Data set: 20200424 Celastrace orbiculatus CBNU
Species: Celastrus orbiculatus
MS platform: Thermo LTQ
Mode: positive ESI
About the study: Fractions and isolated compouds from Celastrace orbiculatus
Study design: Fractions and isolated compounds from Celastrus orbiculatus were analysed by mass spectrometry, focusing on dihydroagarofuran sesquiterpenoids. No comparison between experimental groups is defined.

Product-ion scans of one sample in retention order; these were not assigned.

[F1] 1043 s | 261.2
# main peaks (>15%)
243.2
# other peaks (<15%)
106.9, 121.0, 131.0, 135.0, 145.0, 147.1, 149.1, 159.1, 161.0, 163.0, 173.1, 175.1, 177.1, 187.1, 201.1, 215.2, 233.3

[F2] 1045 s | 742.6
# main peaks (>15%)
449.3, 639.5, 657.6, 675.5
# other peaks (<15%)
349.3, 407.3, 447.3, 461.5, 531.3, 621.6, 682.5, 683.6, 689.5, 707.4, 724.5

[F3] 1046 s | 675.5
# main peaks (>15%)
639.5, 657.6
# other peaks (<15%)
265.2, 331.3, 405.3, 449.4, 461.4, 487.4, 497.3, 515.4, 603.6, 621.5

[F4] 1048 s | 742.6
# main peaks (>15%)
449.3, 639.6, 657.5, 675.5
# other peaks (<15%)
349.3, 407.4, 461.4, 621.5, 682.7, 683.7, 689.5, 707.6

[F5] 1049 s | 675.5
# main peaks (>15%)
639.6, 657.5
# other peaks (<15%)
265.2, 331.3, 387.4, 405.4, 443.5, 447.4, 449.4, 461.4, 495.5, 515.5, 603.6, 621.6

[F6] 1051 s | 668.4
# main peaks (>15%)
529.2, 651.0
# other peaks (<15%)
347.3, 397.2, 407.2, 415.2, 469.3, 650.4

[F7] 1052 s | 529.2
# main peaks (>15%)
175.1, 215.2, 233.2, 279.2, 295.2, 337.2, 347.3, 355.2, 397.2, 407.3, 469.4
# other peaks (<15%)
153.1, 173.2, 197.1, 205.1, 257.1, 293.0, 511.3

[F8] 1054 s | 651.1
# main peaks (>15%)
347.3, 397.2, 407.2, 469.4, 529.3, 633.3
# other peaks (<15%)
215.2, 233.2, 295.3, 337.1, 355.2, 415.1, 528.7, 573.3, 590.6, 591.6, 615.6, 632.5

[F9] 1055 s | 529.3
# main peaks (>15%)
173.1, 174.9, 189.2, 215.1, 233.0, 251.1, 257.3, 337.1, 347.3, 349.4, 397.3, 407.2, 469.4
# other peaks (<15%)
197.1, 279.0, 293.5, 319.3, 355.4

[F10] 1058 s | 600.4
# main peaks (>15%)
415.4, 565.4
# other peaks (<15%)
287.1, 327.3, 367.2, 505.6, 547.4, 582.7, 583.4

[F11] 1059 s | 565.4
# main peaks (>15%)
287.2, 377.3, 505.5, 547.5
# other peaks (<15%)
227.1, 243.1, 261.3, 279.2, 317.3, 395.4, 487.6, 529.5

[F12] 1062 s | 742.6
# main peaks (>15%)
449.3, 639.5, 657.5, 675.5
# other peaks (<15%)
349.2, 407.3, 461.4, 621.5, 682.6, 683.6, 689.5, 693.5, 707.7, 724.7

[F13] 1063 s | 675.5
# main peaks (>15%)
449.4, 639.5, 657.6
# other peaks (<15%)
265.3, 405.3, 443.3, 461.4, 487.5, 497.4, 515.5, 603.5, 621.7

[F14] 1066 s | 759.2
# main peaks (>15%)
473.3, 637.4
# other peaks (<15%)
229.1, 247.2, 333.2, 351.2, 393.2, 455.3, 515.3, 533.3, 577.4

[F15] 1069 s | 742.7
# main peaks (>15%)
449.4, 657.5, 675.5
# other peaks (<15%)
349.3, 407.4, 461.5, 621.6, 639.5, 682.6, 683.6, 689.4, 693.4, 707.6, 724.5

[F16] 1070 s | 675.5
# main peaks (>15%)
639.6, 657.5
# other peaks (<15%)
265.2, 331.3, 349.3, 405.4, 443.6, 447.4, 449.3, 461.4, 497.5, 515.5, 603.5, 621.6, 638.9

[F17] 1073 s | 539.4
# main peaks (>15%)
455.2, 456.2, 457.3, 468.3, 469.3, 470.3, 511.4, 524.3, 525.4, 539.4
# other peaks (<15%)
458.3, 467.6, 471.3, 481.3, 483.3, 496.4, 512.4, 521.5

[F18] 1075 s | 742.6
# main peaks (>15%)
449.3, 639.5, 657.6, 675.5
# other peaks (<15%)
349.4, 407.4, 461.4, 531.3, 621.5, 682.6, 683.6, 689.6, 707.5

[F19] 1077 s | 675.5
# main peaks (>15%)
639.6, 657.6
# other peaks (<15%)
265.2, 387.4, 405.3, 447.4, 449.4, 461.4, 487.4, 515.5, 603.5, 621.6

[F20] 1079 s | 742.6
# main peaks (>15%)
449.4, 657.6, 675.5
# other peaks (<15%)
447.5, 461.4, 621.6, 639.5, 682.6, 683.6, 689.5, 707.5

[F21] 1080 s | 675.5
# main peaks (>15%)
639.6, 657.5
# other peaks (<15%)
265.3, 331.4, 387.4, 405.3, 447.5, 449.4, 453.4, 461.5, 497.4, 513.5, 515.5, 603.5, 621.6

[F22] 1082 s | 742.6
# main peaks (>15%)
449.3, 657.5, 675.5
# other peaks (<15%)
407.4, 447.4, 461.4, 531.3, 621.5, 639.6, 682.6, 683.6, 689.6, 707.3

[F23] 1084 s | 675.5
# main peaks (>15%)
639.6, 657.6
# other peaks (<15%)
265.2, 349.2, 387.3, 405.4, 449.5, 461.4, 497.4, 515.4, 603.6, 621.6

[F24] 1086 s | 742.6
# main peaks (>15%)
449.3, 657.5, 675.5
# other peaks (<15%)
349.3, 461.5, 621.6, 639.5, 682.6, 683.7, 689.5, 707.4, 724.6

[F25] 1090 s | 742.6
# main peaks (>15%)
449.4, 639.5, 657.5, 675.5
# other peaks (<15%)
349.3, 407.4, 431.3, 447.3, 461.4, 531.4, 621.7, 682.6, 683.6, 689.6, 693.4, 707.4, 724.6

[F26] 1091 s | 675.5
# main peaks (>15%)
639.5, 657.6
# other peaks (<15%)
265.2, 331.2, 387.5, 405.3, 447.2, 449.4, 461.3, 497.4, 515.3, 603.6, 621.6

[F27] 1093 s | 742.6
# main peaks (>15%)
449.3, 639.6, 657.5, 675.5
# other peaks (<15%)
349.3, 431.3, 447.4, 461.4, 531.3, 621.6, 682.6, 683.6, 689.6, 693.6, 707.7, 724.6

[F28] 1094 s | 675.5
# main peaks (>15%)
639.5, 657.5
# other peaks (<15%)
265.2, 331.3, 405.4, 449.4, 461.4, 487.5, 515.5, 621.5

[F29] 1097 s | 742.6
# main peaks (>15%)
449.3, 657.5, 675.6
# other peaks (<15%)
349.3, 461.5, 531.3, 621.6, 639.6, 682.5, 683.6, 689.5, 693.5, 707.5, 724.5

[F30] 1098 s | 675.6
# main peaks (>15%)
639.6, 657.5
# other peaks (<15%)
265.2, 349.4, 387.4, 405.3, 431.4, 449.4, 461.4, 487.4, 515.4, 603.5, 621.6

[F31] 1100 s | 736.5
# main peaks (>15%)
623.6, 665.5, 683.5, 701.5
# other peaks (<15%)
407.4, 543.5, 549.6, 567.6, 569.5, 585.5, 603.6, 605.6, 625.6, 641.6, 643.6, 647.5, 718.6, 719.4

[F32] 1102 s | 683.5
# main peaks (>15%)
549.6, 605.6, 623.7, 665.6
# other peaks (<15%)
301.0, 379.4, 389.3, 395.2, 513.6, 531.6, 555.4, 567.6, 571.5, 581.6, 587.7, 595.6, 641.8, 647.7

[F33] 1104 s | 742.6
# main peaks (>15%)
449.4, 639.5, 657.5, 675.5
# other peaks (<15%)
349.3, 461.4, 531.5, 621.6, 682.6, 683.6, 689.5, 707.4

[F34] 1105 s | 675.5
# main peaks (>15%)
639.5, 657.6
# other peaks (<15%)
265.2, 405.3, 449.4, 461.3, 497.2, 515.4, 603.7, 621.6

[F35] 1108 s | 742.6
# main peaks (>15%)
449.5, 657.6, 675.5
# other peaks (<15%)
349.1, 407.4, 447.4, 461.5, 621.6, 639.5, 682.5, 683.6, 689.6, 693.4, 707.5

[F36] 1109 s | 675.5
# main peaks (>15%)
639.5, 657.6
# other peaks (<15%)
265.2, 331.2, 405.4, 447.4, 449.5, 461.5, 487.5, 497.5, 515.5, 603.4, 621.6

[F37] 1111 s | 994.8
# main peaks (>15%)
449.3, 621.5, 639.6, 657.6, 713.7, 909.7, 927.7
# other peaks (<15%)
425.4, 429.4, 431.4, 443.3, 513.3, 515.5, 531.4, 595.5, 603.5, 671.6, 945.7

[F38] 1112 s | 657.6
# main peaks (>15%)
595.7, 621.6, 639.5
# other peaks (<15%)
187.1, 229.1, 263.2, 313.5, 425.4, 443.5, 449.2, 513.5, 515.6, 547.7, 553.6, 579.6, 583.6, 603.6, 613.5

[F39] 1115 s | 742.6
# main peaks (>15%)
449.5, 657.5, 675.5
# other peaks (<15%)
461.4, 531.3, 621.6, 639.5, 683.6, 689.7, 707.5

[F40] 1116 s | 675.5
# main peaks (>15%)
639.6, 657.6
# other peaks (<15%)
265.2, 349.2, 405.3, 449.4, 461.5, 515.4, 603.7, 621.5

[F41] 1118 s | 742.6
# main peaks (>15%)
657.5, 675.5
# other peaks (<15%)
349.2, 407.5, 449.3, 461.4, 621.6, 639.6, 689.5, 707.4

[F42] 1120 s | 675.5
# main peaks (>15%)
639.5, 657.6
# other peaks (<15%)
265.2, 387.3, 405.3, 449.4, 461.3, 497.4, 515.4, 621.6

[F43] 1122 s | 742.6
# main peaks (>15%)
657.6, 675.6
# other peaks (<15%)
449.3, 461.4, 621.5, 639.5, 675.0, 689.6, 707.4

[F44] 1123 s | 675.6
# main peaks (>15%)
639.6, 657.5
# other peaks (<15%)
265.3, 349.2, 405.3, 431.4, 449.3, 461.4, 487.4, 497.4, 515.4, 603.6, 621.5

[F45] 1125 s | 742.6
# main peaks (>15%)
657.5, 675.5
# other peaks (<15%)
407.4, 449.4, 461.4, 621.6, 639.6, 689.5, 707.5

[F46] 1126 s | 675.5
# main peaks (>15%)
639.6, 657.5
# other peaks (<15%)
265.2, 405.4, 449.3, 461.5, 515.4, 603.4, 621.6

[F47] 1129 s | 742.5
# main peaks (>15%)
657.5, 675.5
# other peaks (<15%)
407.3, 449.4, 461.5, 639.6, 689.5, 707.3

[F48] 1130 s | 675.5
# main peaks (>15%)
639.6, 657.5
# other peaks (<15%)
265.2, 387.3, 405.3, 431.4, 447.4, 449.4, 461.5, 487.4, 497.4, 513.5, 515.5, 603.6, 621.7

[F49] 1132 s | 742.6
# main peaks (>15%)
657.6, 675.5
# other peaks (<15%)
449.3, 461.3, 639.5, 689.5, 707.4

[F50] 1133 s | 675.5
# main peaks (>15%)
449.4, 639.5, 657.5
# other peaks (<15%)
265.2, 331.4, 387.3, 405.2, 407.5, 431.4, 461.5, 487.3, 497.5, 515.4, 603.5, 621.6

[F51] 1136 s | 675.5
# main peaks (>15%)
639.5, 657.5
# other peaks (<15%)
265.2, 387.4, 405.3, 449.4, 461.5, 497.5, 513.4, 515.4, 603.6, 621.6

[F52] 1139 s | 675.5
# main peaks (>15%)
639.5, 657.5
# other peaks (<15%)
265.1, 331.3, 405.4, 449.4, 461.4, 479.4, 487.4, 497.5, 515.3, 603.6, 621.6

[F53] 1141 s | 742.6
# main peaks (>15%)
657.5, 675.5
# other peaks (<15%)
449.3, 461.5, 639.6, 683.7, 689.5, 707.5

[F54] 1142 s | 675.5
# main peaks (>15%)
639.6, 657.6
# other peaks (<15%)
265.1, 405.4, 449.4, 461.3, 497.3, 515.5, 603.5, 621.6

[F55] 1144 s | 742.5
# main peaks (>15%)
657.5, 675.5
# other peaks (<15%)
407.4, 449.4, 461.4, 639.6, 689.4, 707.4

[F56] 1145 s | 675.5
# main peaks (>15%)
639.6, 657.5
# other peaks (<15%)
265.2, 405.4, 449.5, 461.5, 487.5, 497.4, 515.5, 603.6, 621.5

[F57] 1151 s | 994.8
# main peaks (>15%)
449.3, 621.6, 639.5, 657.5, 713.6, 909.7, 927.7
# other peaks (<15%)
389.5, 425.5, 429.4, 431.4, 443.4, 513.5, 515.4, 603.5, 689.6, 891.8, 945.8

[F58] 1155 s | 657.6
# main peaks (>15%)
621.7, 639.6
# other peaks (<15%)
247.2, 371.3, 425.4, 427.6, 429.4, 442.9, 449.3, 469.5, 473.8, 487.5, 513.5, 547.7, 567.7, 577.7, 595.5, 613.6

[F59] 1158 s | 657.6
# main peaks (>15%)
621.6, 639.6
# other peaks (<15%)
291.4, 331.3, 361.4, 425.5, 429.6, 437.4, 443.6, 449.5, 451.4, 469.3, 471.5, 487.5, 513.6, 531.6, 577.8, 595.6

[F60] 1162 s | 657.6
# main peaks (>15%)
449.4, 621.5, 639.6
# other peaks (<15%)
231.3, 305.4, 329.4, 369.4, 411.5, 429.5, 437.6, 443.5, 455.6, 487.5, 495.2, 531.2, 565.4, 595.7, 613.7

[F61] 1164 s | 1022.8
# main peaks (>15%)
449.3, 621.6, 639.5, 657.6, 671.6, 741.6, 937.9, 955.8
# other peaks (<15%)
431.4, 443.5, 515.4, 595.6, 603.6, 635.6, 653.6, 919.7, 937.2, 973.8

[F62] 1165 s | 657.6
# main peaks (>15%)
621.6, 639.6
# other peaks (<15%)
229.4, 279.1, 297.3, 375.2, 411.6, 415.6, 423.3, 425.5, 443.5, 449.5, 469.6, 513.5, 529.4, 577.5, 595.6, 613.6

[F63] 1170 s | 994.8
# main peaks (>15%)
449.3, 621.6, 639.5, 657.6, 713.7, 909.7, 927.7
# other peaks (<15%)
389.4, 429.3, 431.4, 443.5, 497.4, 515.5, 531.5, 603.7, 671.6, 689.7, 945.7

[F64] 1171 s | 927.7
# main peaks (>15%)
621.6, 639.5, 713.7, 909.7
# other peaks (<15%)
425.4, 443.5, 497.5, 515.7, 603.5, 657.6, 687.4

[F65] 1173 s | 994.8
# main peaks (>15%)
449.4, 621.6, 639.5, 657.5, 713.6, 909.7, 927.7
# other peaks (<15%)
331.4, 425.4, 429.3, 431.4, 443.4, 497.5, 515.3, 531.4, 595.6, 603.5, 945.8

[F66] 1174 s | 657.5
# main peaks (>15%)
595.6, 621.5, 639.6
# other peaks (<15%)
291.4, 319.2, 331.4, 359.2, 389.5, 425.5, 427.6, 429.6, 443.7, 449.4, 451.4, 513.5, 577.6, 603.5, 613.3

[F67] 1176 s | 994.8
# main peaks (>15%)
449.3, 621.6, 639.5, 657.6, 713.6, 909.8, 927.8
# other peaks (<15%)
425.4, 429.4, 431.4, 443.4, 513.4, 515.5, 595.5, 603.4, 671.5, 927.1, 945.8

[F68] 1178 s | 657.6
# main peaks (>15%)
621.6, 639.6
# other peaks (<15%)
222.8, 293.4, 319.4, 331.0, 425.4, 429.4, 443.5, 449.3, 451.4, 513.3, 533.2, 547.7, 577.6, 579.6, 595.6, 613.7

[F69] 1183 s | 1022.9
# main peaks (>15%)
449.3, 621.5, 639.5, 657.5, 671.6, 741.6, 937.7, 955.7
# other peaks (<15%)
425.4, 429.4, 431.4, 443.5, 515.5, 531.4, 603.5, 635.6, 653.5, 973.9

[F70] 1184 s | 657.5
# main peaks (>15%)
639.5
# other peaks (<15%)
255.1, 289.4, 319.3, 375.3, 389.4, 411.4, 425.6, 429.4, 431.8, 443.4, 449.4, 451.5, 469.5, 487.7, 513.5, 531.6, 621.7

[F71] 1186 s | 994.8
# main peaks (>15%)
449.4, 621.6, 639.5, 657.6, 713.6, 909.7, 927.8
# other peaks (<15%)
331.3, 425.4, 429.5, 431.4, 443.4, 515.4, 531.3, 595.6, 603.6, 671.5, 945.8

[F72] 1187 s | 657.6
# main peaks (>15%)
621.5, 639.5
# other peaks (<15%)
213.2, 307.3, 331.3, 407.4, 425.6, 429.4, 443.5, 449.4, 473.6, 513.5, 525.4, 531.6, 577.5, 595.8, 603.8, 613.5

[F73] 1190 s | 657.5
# main peaks (>15%)
621.5, 639.7
# other peaks (<15%)
189.2, 191.2, 305.1, 333.4, 389.6, 395.4, 425.3, 429.4, 433.6, 443.5, 449.3, 469.6, 513.4, 531.6, 595.5, 613.6

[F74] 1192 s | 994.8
# main peaks (>15%)
449.3, 621.6, 639.6, 657.6, 713.6, 909.8, 927.6
# other peaks (<15%)
331.2, 429.4, 431.4, 443.4, 515.4, 531.5, 595.5, 603.6, 671.6, 909.2, 945.7
